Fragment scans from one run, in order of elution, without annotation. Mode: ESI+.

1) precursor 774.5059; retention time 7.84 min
{"mz": [89.0604,133.0857,177.1129,199.1261,221.1403,243.1523,265.1665,311.2951,312.3002,763.5114,764.0121,772.0248,772.5256,774.5018], "intensity": [3,5,3,1,2,2,1,2,1,2,1,13,11,100]}

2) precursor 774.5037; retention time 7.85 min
{"mz": [89.0593,133.0854,177.1120,199.1252,221.1370,243.1525,265.1629,312.2975,741.5029,763.5091,764.0121,772.0247,772.5264,774.5026], "intensity": [2,4,3,1,2,1,1,1,1,2,1,17,16,100]}

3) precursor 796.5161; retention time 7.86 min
{"mz": [89.0603,133.0853,177.1122,199.1233,221.1404,276.1562,763.5037,764.0125,764.5077,792.5528,793.5531,794.0366,794.5422,796.5146], "intensity": [2,4,2,1,1,1,1,1,1,19,10,13,14,100]}

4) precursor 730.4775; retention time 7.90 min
{"mz": [89.0592,133.0852,177.1129,199.1264,221.1400,243.1517,265.1642,697.4705,697.9767,719.4878,719.9890,727.9983,728.4999,730.4764], "intensity": [3,3,4,1,3,1,1,1,1,2,1,16,12,100]}

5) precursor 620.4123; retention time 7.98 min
{"mz": [89.0605,133.0856,155.0992,177.1118,199.1255,221.1388,243.1511,540.0067,609.4203,609.9235,617.4495,617.9313,618.4352,620.4108], "intensity": [4,4,2,5,2,3,1,2,3,2,3,8,6,100]}

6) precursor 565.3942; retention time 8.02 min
{"mz": [89.0607,133.0865,144.0769,166.0903,177.1118,188.1031,210.1156,232.1307,254.1425,311.2931,377.2168,439.2502,439.7586,565.3972], "intensity": [100,87,50,52,49,51,40,65,39,22,17,41,20,26]}

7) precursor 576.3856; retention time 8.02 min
{"mz": [89.0600,133.0865,155.0983,177.1119,199.1249,210.1167,221.1390,243.1525,439.2533,565.3956,565.8966,573.9077,574.4090,576.3853], "intensity": [4,4,2,4,2,1,1,1,1,3,2,3,3,100]}

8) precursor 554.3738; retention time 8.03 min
{"mz": [89.0596,133.0854,155.0993,177.1127,199.1265,221.1395,243.1528,417.2410,417.7468,543.3784,543.8830,551.8939,552.3950,554.3722], "intensity": [6,5,2,5,2,2,1,1,1,3,2,2,2,100]}

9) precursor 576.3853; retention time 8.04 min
{"mz": [89.0598,133.0865,155.0984,166.0893,177.1121,199.1252,221.1385,565.3919,565.8981,566.4017,573.4275,573.9027,574.4059,576.3845], "intensity": [5,4,1,1,3,1,2,2,2,1,1,2,3,100]}

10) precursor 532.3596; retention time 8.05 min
{"mz": [89.0604,133.0852,155.0980,177.1132,188.1043,199.1243,210.1204,221.1394,265.1664,395.2283,395.7261,521.3662,521.8697,532.3579], "intensity": [5,4,1,3,1,1,1,2,1,1,1,2,2,100]}

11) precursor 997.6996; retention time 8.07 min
{"mz": [89.0591,993.7512,994.7480,997.7001], "intensity": [1,2,1,100]}

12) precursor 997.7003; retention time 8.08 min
{"mz": [993.7540,994.7460,997.7002], "intensity": [2,1,100]}

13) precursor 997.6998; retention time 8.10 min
{"mz": [89.0604,993.6733,993.7475,994.7513,995.7537,997.7000], "intensity": [1,1,2,1,1,100]}

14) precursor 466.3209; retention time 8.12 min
{"mz": [89.0601,102.0674,124.0813,133.0854,146.0990,155.0976,177.1129,199.1255,221.1357,340.2210,446.3768,463.4364,464.3299,466.3187], "intensity": [15,3,2,9,1,3,11,1,1,2,1,1,1,100]}

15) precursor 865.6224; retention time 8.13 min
{"mz": [861.6659,865.6215], "intensity": [1,100]}

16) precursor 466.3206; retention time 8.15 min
{"mz": [89.0599,102.0662,133.0849,155.1006,177.1120,180.1364,186.1184,199.1249,221.1381,254.1421,310.3127,329.1816,340.2100,466.3187], "intensity": [10,3,7,2,8,2,1,2,3,1,2,1,1,100]}

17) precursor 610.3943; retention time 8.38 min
{"mz": [115.0768,117.0880,227.1986,329.2326,411.3554,533.3351,558.0159,606.8974,607.3988,607.5983,607.9196,608.3745,608.3997,608.8750], "intensity": [36,34,53,88,56,32,35,42,100,81,58,64,66,41]}

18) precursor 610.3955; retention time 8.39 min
{"mz": [81.0708,89.0560,95.0455,227.1975,329.2243,411.3607,423.3559,606.6037,607.4618,607.5817,608.3677,608.4210,608.4637,610.3936], "intensity": [11,12,14,17,20,13,16,18,13,16,12,19,12,100]}

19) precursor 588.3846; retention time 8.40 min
{"mz": [166.1335,173.0554,175.1086,227.2007,227.2162,299.2590,397.3508,558.0142,585.3685,585.4274,586.3640,586.4097,586.7263,588.3879], "intensity": [7,7,9,7,10,8,7,13,10,12,14,7,7,100]}

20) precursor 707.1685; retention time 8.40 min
{"mz": [233.1815,268.9967,300.0343,339.3262,371.1085,448.1230,669.5975,703.5085,703.5748,704.5039,704.5412,705.4521,705.5095,707.1665], "intensity": [14,16,16,27,15,15,16,45,14,29,26,23,55,100]}

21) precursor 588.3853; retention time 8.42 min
{"mz": [130.0974,152.0888,171.0664,177.1120,317.1673,396.3501,451.3760,463.2814,569.4940,585.4183,585.4614,585.9080,586.4468,588.3872], "intensity": [7,7,12,11,11,8,9,9,8,10,24,8,10,100]}

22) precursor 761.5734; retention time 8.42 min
{"mz": [108.0858,117.0895,173.1115,175.1318,285.1632,503.3167,740.5704,757.5359,758.4987,758.5861,759.0112,759.5618,759.6818,761.5765], "intensity": [6,8,5,7,4,6,4,9,8,4,5,24,4,100]}

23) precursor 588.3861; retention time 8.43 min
{"mz": [89.0659,135.1179,227.2043,228.2029,282.2769,319.0988,335.1965,434.3639,489.4515,585.3848,585.4593,585.9153,586.4831,588.3849], "intensity": [10,12,11,8,10,8,10,9,9,14,14,11,9,100]}

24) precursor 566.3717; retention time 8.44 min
{"mz": [108.0834,115.0741,157.0965,178.1292,186.1170,227.1935,245.2090,310.3115,377.3349,425.4042,563.4348,563.8438,564.3685,566.3740], "intensity": [6,7,5,6,6,10,6,8,5,7,7,5,9,100]}

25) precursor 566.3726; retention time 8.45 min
{"mz": [137.0685,177.1149,233.1096,267.2038,270.0268,276.1515,282.2797,285.2071,423.3637,469.3548,563.3672,563.8487,564.7410,566.3717], "intensity": [11,10,7,7,7,8,8,9,9,8,14,7,8,100]}

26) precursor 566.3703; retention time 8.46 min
{"mz": [147.1131,152.1202,163.1129,255.1688,282.2911,327.3528,330.1522,341.2289,531.3680,545.5056,563.3769,564.3351,564.4865,566.3770], "intensity": [12,12,17,14,10,9,10,13,10,9,14,12,11,100]}

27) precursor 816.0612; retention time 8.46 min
{"mz": [109.0997,117.0898,125.0843,175.1334,204.1524,217.1028,233.1744,387.2370,812.5395,812.5913,812.6414,813.5793,814.5357,816.0605], "intensity": [3,8,3,7,4,3,3,4,6,10,8,14,14,100]}

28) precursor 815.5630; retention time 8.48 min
{"mz": [101.0978,117.0926,175.1333,811.5352,811.5848,812.1169,812.5447,812.6047,813.0625,813.1049,813.2203,813.5609,813.9027,815.5616], "intensity": [6,5,5,5,6,5,5,5,5,6,7,11,5,100]}

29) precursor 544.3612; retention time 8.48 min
{"mz": [89.0595,107.9674,161.1190,215.1681,244.1602,263.1308,265.1552,405.2912,528.4587,541.8469,542.3487,542.4443,542.5048,544.3647], "intensity": [15,10,11,12,11,9,9,9,12,9,23,10,16,100]}

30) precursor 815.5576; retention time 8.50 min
{"mz": [99.0826,117.0927,157.1236,178.1212,233.1754,505.3459,603.7427,771.6789,811.5333,811.5755,812.4290,812.5978,813.5675,815.5604], "intensity": [3,5,3,3,4,4,3,3,3,3,3,4,12,100]}

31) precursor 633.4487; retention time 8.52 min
{"mz": [133.0894,149.1326,211.0940,233.1745,359.2218,377.2419,591.4664,622.9476,630.4335,630.4632,631.3666,631.4572,631.8970,633.4539], "intensity": [4,4,18,5,6,4,5,4,14,11,12,18,5,100]}

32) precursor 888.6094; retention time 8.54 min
{"mz": [175.1300,215.1483,233.1688,237.1566,291.2296,312.1271,449.4131,531.3796,884.5848,884.6506,885.6025,885.6378,886.6187,888.6069], "intensity": [10,8,9,8,8,8,8,8,11,10,8,17,16,100]}

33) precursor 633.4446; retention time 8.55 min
{"mz": [115.0753,166.1295,211.0904,243.1520,355.2839,396.3575,408.7607,409.1991,445.3480,630.0884,630.4575,631.3632,631.4520,633.4474], "intensity": [12,6,15,7,8,7,7,11,10,10,8,13,14,100]}

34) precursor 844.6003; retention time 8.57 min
{"mz": [99.0779,108.0840,117.0894,173.0982,195.1502,231.1720,257.2439,262.1959,263.1939,389.2627,840.5663,841.5475,841.5939,842.5957], "intensity": [100,55,96,48,54,37,45,89,45,43,40,42,38,42]}

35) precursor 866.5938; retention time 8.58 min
{"mz": [101.0975,115.0774,117.0877,175.1332,227.1957,233.1815,342.2270,407.3038,666.4404,862.9279,863.6075,864.5573,864.6431,866.5946], "intensity": [7,9,6,7,6,13,6,7,6,9,17,9,12,100]}

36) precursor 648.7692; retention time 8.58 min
{"mz": [117.0915,123.0473,171.1156,215.1239,255.1457,332.7248,391.2545,396.3628,407.3631,421.2565,645.4636,645.5117,646.5225,648.7680], "intensity": [38,18,22,22,26,19,21,20,35,20,50,22,23,100]}

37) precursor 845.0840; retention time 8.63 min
{"mz": [117.0913,175.1357,233.1809,387.2395,429.2870,447.3065,505.3106,621.4282,798.3771,841.5283,841.5757,842.5989,843.5654,845.0806], "intensity": [13,6,9,7,6,6,6,6,6,6,12,8,31,100]}

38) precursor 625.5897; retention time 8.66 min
{"mz": [245.9364,331.9552,393.9716,413.9772,477.9892,540.0053,558.0161,622.0294,623.0319,624.0359], "intensity": [5,3,4,3,4,11,5,100,30,4]}

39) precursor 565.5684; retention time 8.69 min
{"mz": [215.1421,281.2979,282.2812,283.2865,299.3051,309.3234,310.3106,311.3175,327.3342,380.2567,505.3337,563.3627,563.4048,565.5710], "intensity": [9,7,38,8,9,21,57,17,22,8,8,7,7,100]}

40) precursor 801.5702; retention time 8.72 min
{"mz": [117.0957,217.1584,489.4004,617.4572,746.1779,746.8177,797.5530,797.6038,798.2059,798.5349,799.2153,799.5264,799.5961,801.5679], "intensity": [3,3,3,5,4,7,4,5,6,8,6,5,5,100]}

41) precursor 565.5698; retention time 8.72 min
{"mz": [117.0937,237.1021,281.2989,282.2809,283.2797,299.3006,300.3032,301.3135,309.3302,310.3102,311.3134,327.3340,329.2258,565.5665], "intensity": [10,6,12,92,39,14,6,6,13,100,16,17,7,67]}

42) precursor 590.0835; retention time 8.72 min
{"mz": [87.0440,115.0639,175.1340,195.8045,196.1404,215.1460,227.1618,233.1651,251.2202,310.3215,394.3925,587.5513,588.3986,588.5585], "intensity": [10,8,10,18,9,17,8,11,9,15,8,100,10,50]}

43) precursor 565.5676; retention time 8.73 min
{"mz": [157.1227,175.1259,281.2966,282.2785,283.2834,299.3173,300.3132,309.3296,310.3107,311.3143,327.3378,562.4195,563.3871,565.5696], "intensity": [4,4,8,49,10,9,5,13,55,17,7,6,8,100]}

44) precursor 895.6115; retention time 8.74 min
{"mz": [108.0912,157.1232,272.1982,309.1419,349.2575,394.7645,447.8440,475.2753,601.4279,809.5385,892.5880,893.0754,893.6381,895.6143], "intensity": [9,10,8,7,8,8,7,6,7,10,6,7,26,100]}

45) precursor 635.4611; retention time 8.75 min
{"mz": [91.0557,175.1389,211.0936,221.1438,223.0864,233.8228,235.0396,390.3389,415.2926,477.3040,617.4577,618.4677,633.4474,635.4696], "intensity": [15,15,47,11,13,11,13,12,12,14,40,35,49,100]}

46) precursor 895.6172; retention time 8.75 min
{"mz": [87.0428,115.0760,117.0909,137.1045,173.1219,177.1611,237.2176,257.1046,447.3121,891.6348,892.5884,893.1376,893.6116,895.6186], "intensity": [6,8,11,7,7,6,7,6,6,6,9,8,12,100]}

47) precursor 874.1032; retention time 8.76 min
{"mz": [85.0653,117.0890,159.1217,175.1339,226.1671,262.1888,371.2755,691.9513,719.4883,738.8762,773.4449,871.6207,872.6025,874.1069], "intensity": [5,7,6,7,6,9,6,5,5,8,6,8,6,100]}

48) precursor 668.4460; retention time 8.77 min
{"mz": [117.0920,175.1365,215.1514,224.1716,233.1681,255.0781,284.8112,464.3043,579.3768,648.6928,666.4670,666.5034,666.7000,668.4505], "intensity": [34,9,11,11,13,9,13,10,10,10,20,20,10,100]}

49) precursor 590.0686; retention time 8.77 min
{"mz": [185.1144,224.1649,233.1716,393.3508,395.3630,411.3629,573.5589,574.4333,587.3984,587.4257,587.5492,588.4103,588.5502,590.0672], "intensity": [12,18,10,11,11,12,13,11,12,16,100,11,31,42]}

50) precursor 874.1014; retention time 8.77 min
{"mz": [101.0969,175.1460,183.1304,195.1462,204.1576,233.1782,457.3773,483.3799,563.3821,870.5995,871.1238,871.6059,872.1185,874.1074], "intensity": [5,4,4,5,4,10,7,4,4,7,8,8,10,100]}

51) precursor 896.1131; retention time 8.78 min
{"mz": [87.0418,99.0830,101.0977,115.0884,186.1225,266.1582,296.1810,325.2129,367.2756,878.5419,893.1432,893.6218,894.6128,896.1159], "intensity": [8,8,12,9,9,8,8,9,16,9,13,15,14,100]}

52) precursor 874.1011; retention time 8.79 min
{"mz": [115.0743,117.0903,157.1212,175.1323,233.1759,621.4471,809.6516,817.8974,870.5959,871.1166,871.6118,872.1120,872.5899,874.1021], "intensity": [4,9,4,10,9,4,3,3,5,11,8,4,10,100]}

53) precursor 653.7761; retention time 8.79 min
{"mz": [81.0732,99.0811,190.9037,245.1361,323.0892,398.2593,412.3710,461.3078,505.3296,545.2374,650.4614,650.5615,651.5401,653.7792], "intensity": [14,17,12,13,21,17,25,17,17,14,12,15,19,100]}

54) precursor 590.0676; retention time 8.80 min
{"mz": [117.0930,123.0354,142.1006,175.1314,224.1684,228.8112,321.2221,381.7421,587.3118,587.4338,587.5490,588.4842,588.5529,590.0601], "intensity": [22,9,12,31,9,10,9,9,15,9,100,13,43,83]}

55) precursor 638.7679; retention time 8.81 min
{"mz": [117.0913,195.8079,211.0927,212.1050,256.1972,300.0630,405.2486,423.3586,463.2883,618.4591,635.4141,635.4600,636.4486,638.7692], "intensity": [19,21,14,16,12,13,11,12,14,18,17,19,27,100]}

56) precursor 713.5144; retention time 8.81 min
{"mz": [87.0517,131.0833,190.8962,230.1528,349.1890,375.2254,424.8344,446.8047,689.7589,710.4876,710.5843,711.4885,711.5936,713.5115], "intensity": [11,11,19,12,14,16,11,12,10,10,10,13,13,100]}

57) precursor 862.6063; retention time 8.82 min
{"mz": [99.0794,117.0895,215.1467,233.1743,244.1630,302.2093,331.2310,389.2707,563.3802,737.5079,795.5472,858.6141,859.0696,859.5789], "intensity": [31,33,33,27,50,100,40,28,35,25,25,31,50,50]}

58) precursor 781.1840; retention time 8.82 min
{"mz": [119.0953,223.0590,236.1705,299.0641,300.0558,301.0498,357.0615,359.0283,372.0989,373.0929,468.2862,777.5590,779.5369,781.1878], "intensity": [10,12,10,18,9,12,10,16,12,12,11,12,19,100]}

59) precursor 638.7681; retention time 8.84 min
{"mz": [94.0712,175.1379,200.1230,203.0526,267.1770,283.1673,371.2495,385.2272,390.2666,420.2783,562.3673,635.4387,636.4706,638.7665], "intensity": [12,11,13,11,23,11,13,11,12,11,11,11,16,100]}

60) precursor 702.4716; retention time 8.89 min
{"mz": [99.0784,108.0864,115.0752,233.1751,255.1580,355.2872,381.3265,417.2356,445.2582,698.9958,699.1048,699.5463,699.9761,702.4718], "intensity": [15,22,11,13,10,16,12,11,10,16,13,16,18,100]}

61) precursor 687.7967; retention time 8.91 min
{"mz": [87.0288,108.0847,117.0919,166.1427,186.1230,233.1759,234.8365,247.0583,330.7209,525.3506,639.4678,685.4396,685.5168,687.7935], "intensity": [11,13,11,12,13,13,10,10,11,15,11,17,41,100]}

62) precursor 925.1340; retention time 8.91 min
{"mz": [108.0822,331.7247,452.2447,481.2979,545.0923,678.0079,873.8795,921.6136,921.7528,922.0070,922.1660,922.6390,923.1648,925.1390], "intensity": [10,17,11,11,10,10,12,9,10,52,11,11,32,100]}

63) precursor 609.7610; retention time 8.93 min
{"mz": [103.0772,117.0918,175.1329,176.7932,215.1471,244.1672,302.2036,329.2288,563.3954,588.5354,605.6741,606.5945,607.4030,607.5856], "intensity": [50,47,53,41,53,41,51,75,41,83,39,75,100,97]}

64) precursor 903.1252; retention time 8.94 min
{"mz": [117.0904,123.0812,175.1323,233.1843,291.2174,345.7210,351.2425,713.5161,763.4676,900.1307,900.5927,900.6702,901.6080,903.1259], "intensity": [24,15,32,18,20,13,19,14,13,15,16,13,37,100]}

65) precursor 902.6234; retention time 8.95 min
{"mz": [124.0868,175.1300,233.1715,234.8321,387.2426,468.3373,555.3429,616.4771,735.8684,899.6586,900.1213,900.2719,900.6440,902.6229], "intensity": [6,10,14,7,7,7,6,7,7,12,6,8,7,100]}

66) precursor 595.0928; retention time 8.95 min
{"mz": [88.0700,108.0860,115.0728,186.1241,215.1436,310.3205,411.3621,412.3675,424.8883,438.2852,460.2967,564.3837,593.3796,593.4246], "intensity": [11,10,15,10,11,14,100,14,9,10,11,9,11,14]}

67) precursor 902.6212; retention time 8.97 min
{"mz": [262.1991,505.3350,582.1028,620.4061,621.4244,758.5302,797.8820,853.5826,892.5305,898.3764,899.5786,900.6258,900.6936,902.6224], "intensity": [5,5,4,7,4,5,5,4,5,5,4,11,9,100]}

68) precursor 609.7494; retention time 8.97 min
{"mz": [163.9710,307.3153,389.0347,540.2427,553.0457,575.2807,591.3979,594.1356,597.3018,606.3960,606.6039,607.3987,607.5945,609.7447], "intensity": [25,25,26,28,27,32,24,27,23,24,32,31,48,100]}

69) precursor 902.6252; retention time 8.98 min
{"mz": [117.0908,159.1406,175.1361,223.0159,282.6945,359.0555,399.3074,545.3627,621.4183,682.2180,898.3699,898.5960,899.6367,902.6242], "intensity": [10,7,9,5,5,6,5,5,5,5,5,7,6,100]}

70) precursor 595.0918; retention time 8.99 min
{"mz": [81.0294,83.0870,108.0869,117.0903,137.1062,176.7902,186.1131,215.1432,221.8310,239.2343,279.1996,389.2542,411.3614,447.2953], "intensity": [10,13,10,15,15,10,9,12,13,8,9,9,100,12]}

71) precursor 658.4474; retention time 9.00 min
{"mz": [108.0836,115.0755,117.0906,130.0942,166.1241,186.1254,253.1899,301.1939,310.2014,450.9490,655.4792,655.9562,656.6847,658.4474], "intensity": [14,16,22,11,10,10,12,9,10,9,12,12,10,100]}

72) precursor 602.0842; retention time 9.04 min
{"mz": [87.0751,117.0923,233.1736,243.2088,247.8326,248.1657,302.6902,351.2282,411.3650,412.3593,413.3287,413.3629,438.8002,600.4663], "intensity": [11,13,14,11,18,19,13,17,100,40,11,24,11,15]}

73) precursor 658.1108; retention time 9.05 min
{"mz": [117.0940,167.0823,173.1144,176.1407,179.1150,186.1237,195.1588,268.1767,273.1875,655.4348,655.4994,656.4524,656.6028,658.1069], "intensity": [19,10,10,10,9,15,11,11,12,16,11,10,10,100]}

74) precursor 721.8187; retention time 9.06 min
{"mz": [89.0575,108.0879,117.0934,175.1318,224.1720,233.1697,302.2072,311.1511,353.2189,384.7455,684.4364,719.4037,720.1669,721.8181], "intensity": [27,16,18,29,19,22,17,20,17,16,18,40,24,100]}

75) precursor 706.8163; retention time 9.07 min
{"mz": [81.0702,95.0870,144.0838,157.1264,244.1668,303.1249,362.7534,429.9597,569.3972,703.1873,703.5361,704.4981,705.2341,706.8173], "intensity": [28,38,28,26,39,28,26,28,28,30,53,35,30,100]}

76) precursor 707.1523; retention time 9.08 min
{"mz": [89.0596,108.0837,157.1086,173.1488,351.7625,407.3041,496.9226,507.3282,703.4291,703.5071,704.5602,705.3394,705.4796,707.1425], "intensity": [21,14,15,15,13,13,14,18,16,14,16,14,27,100]}

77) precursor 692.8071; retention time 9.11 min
{"mz": [117.0906,190.9017,195.8098,233.1774,261.1789,264.1792,351.2383,612.4192,661.4016,670.4480,688.5291,690.4921,690.8340,690.9777], "intensity": [100,55,58,62,62,54,72,49,48,52,55,86,73,70]}

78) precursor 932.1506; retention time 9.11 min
{"mz": [115.0787,134.0644,175.1373,203.0446,233.1832,324.2192,382.4069,432.2960,516.3527,880.9244,929.3100,930.1316,930.6331,932.1443], "intensity": [11,14,11,9,17,10,10,11,10,10,25,14,16,100]}

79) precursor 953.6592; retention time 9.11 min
{"mz": [101.0642,131.0846,215.1394,557.9620,581.3765,659.4455,679.5037,785.6087,935.6789,949.7134,950.6346,951.3917,951.6976,953.6604], "intensity": [8,9,15,8,10,10,8,9,10,12,15,13,23,100]}

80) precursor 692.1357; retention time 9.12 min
{"mz": [101.0758,137.1066,175.1365,190.9092,293.2009,389.2570,409.2838,424.2094,447.2910,689.4742,689.8018,689.9562,690.4792,692.1324], "intensity": [18,22,46,17,24,18,19,20,19,16,15,29,28,100]}

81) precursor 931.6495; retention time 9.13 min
{"mz": [87.0447,99.0819,153.0912,175.1397,187.1300,267.1823,363.9033,755.5984,762.5062,771.0902,927.9206,928.6068,929.2268,931.6396], "intensity": [8,8,8,9,8,8,12,8,8,8,8,11,11,100]}

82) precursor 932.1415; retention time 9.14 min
{"mz": [438.7677,447.2933,623.9188,732.7882,851.6028,852.5742,916.2599,927.8504,928.9709,929.6074,929.6801,930.1038,930.3216,932.1513], "intensity": [7,9,9,8,7,6,8,6,7,7,8,7,7,100]}

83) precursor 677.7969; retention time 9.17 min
{"mz": [87.0462,108.0849,117.0903,137.1068,175.1337,206.1417,233.1745,244.1620,281.8513,674.4613,675.3839,675.4680,675.5073,677.7965], "intensity": [13,32,22,16,15,12,13,11,11,13,30,24,15,100]}

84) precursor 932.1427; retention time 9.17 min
{"mz": [175.1412,349.2459,505.3386,557.2032,575.3922,647.3939,675.2548,817.5568,819.2200,836.8307,923.7054,929.1446,929.6810,932.1412], "intensity": [12,7,8,6,7,7,6,8,6,6,6,6,8,100]}

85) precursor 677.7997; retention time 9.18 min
{"mz": [115.0749,117.0935,175.1369,203.0523,206.1342,215.1527,225.1598,293.2018,363.2606,464.3014,513.8737,675.3884,675.4578,677.7930], "intensity": [13,16,21,13,10,12,10,11,11,11,14,13,19,100]}

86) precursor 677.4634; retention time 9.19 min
{"mz": [108.0858,117.0937,119.0841,137.1062,157.1227,175.1313,186.1242,215.1501,233.1737,674.9634,675.3619,675.4173,675.4775,677.4585], "intensity": [24,16,13,18,13,12,16,13,14,17,19,15,19,100]}

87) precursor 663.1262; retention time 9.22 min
{"mz": [99.0779,101.0965,166.1277,193.1009,224.1738,260.1953,291.2151,294.8487,398.2911,634.0748,660.9422,661.4439,661.5397,663.1184], "intensity": [16,16,17,16,16,21,15,15,25,19,26,17,21,100]}

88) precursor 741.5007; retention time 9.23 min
{"mz": [157.1173,175.1331,199.1167,261.8442,282.2683,335.9311,369.3282,576.3296,638.9808,660.4418,702.7233,738.5002,739.0053,741.4909], "intensity": [16,15,15,14,20,19,14,15,16,15,16,18,23,100]}

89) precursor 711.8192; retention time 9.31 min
{"mz": [81.0312,108.0827,195.7985,237.7946,389.2855,406.2590,433.2904,641.9312,648.4229,709.1631,709.4838,709.7252,709.9706,711.8154], "intensity": [12,14,10,10,13,10,11,11,11,13,18,17,11,100]}

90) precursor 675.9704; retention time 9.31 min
{"mz": [108.0874,115.0797,137.1071,175.1352,177.1125,233.1829,447.2957,487.3098,532.0253,664.1434,672.5930,673.3636,673.4864,675.9645], "intensity": [21,27,38,29,23,28,29,22,22,23,30,22,23,100]}

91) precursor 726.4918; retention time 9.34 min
{"mz": [99.0779,117.0912,159.1416,166.1287,282.2757,302.1996,308.2930,424.7814,439.1974,518.3331,723.5087,723.6985,724.4904,726.4898], "intensity": [20,24,10,15,13,21,11,11,10,10,12,14,11,100]}
